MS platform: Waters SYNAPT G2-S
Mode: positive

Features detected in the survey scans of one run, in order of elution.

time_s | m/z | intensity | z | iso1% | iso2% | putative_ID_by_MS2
499 | 184.170 | 5.9e2 | - | - | - |
503 | 280.097 | 7.1e2 | - | - | - |
506 | 405.146 | 1.6e3 | - | - | - |
507 | 253.100 | 6.0e2 | - | - | - |
507 | 365.153 | 6.1e2 | - | - | - |
512 | 1179.565 | 6.0e2 | - | - | - |
514 | 236.168 | 9.5e2 | - | - | - |
529 | 405.145 | 7.5e2 | - | - | - |
536 | 399.217 | 6.8e2 | - | - | - |
538 | 212.201 | 1.6e3 | - | - | - |
538 | 337.246 | 1.2e3 | - | - | - |
544 | 395.240 | 8.8e2 | - | - | - |
553 | 768.120 | 5.6e2 | - | - | - |
557 | 385.237 | 6.3e2 | - | - | - |
571 | 475.647 | 9.7e2 | - | - | - |
571 | 950.288 | 1.1e3 | 1 | 49 | - |
572 | 950.278 | 9.7e2 | - | - | - |
574 | 384.564 | 6.5e2 | - | - | - |
578 | 768.123 | 6.6e2 | - | - | - |
581 | 226.217 | 7.9e2 | - | - | - |
583 | 367.256 | 1.0e3 | 1 | 36 | - |
583 | 345.275 | 1.7e3 | - | - | - |
583 | 280.098 | 9.7e2 | - | - | - |
587 | 182.191 | 1.4e3 | - | - | - |
589 | 383.248 | 9.9e2 | - | - | - |
589 | 365.278 | 1.8e4 | 1 | 22 | - | C19H38N2O3 [M+Na]+
589 | 343.296 | 1.2e4 | - | - | - | C19H39N2O3+
589 | 708.568 | 1.2e3 | - | - | - |
590 | 240.233 | 2.8e4 | 1 | 17 | 2 | C15H30NO+
590 | 707.566 | 2.6e3 | - | - | - |
591 | 381.251 | 9.0e3 | 1 | 22 | - |
591 | 367.283 | 7.7e2 | - | - | - |
591 | 280.098 | 6.8e2 | - | - | - |
591 | 344.299 | 2.6e3 | - | - | - |
595 | 301.285 | 8.0e3 | 1 | 20 | - |
595 | 707.562 | 7.3e2 | - | - | - |
601 | 950.285 | 8.7e2 | - | - | - |
604 | 978.317 | 6.0e2 | - | - | - |
607 | 272.259 | 6.1e2 | - | - | - |
610 | 345.278 | 6.2e2 | - | - | - |
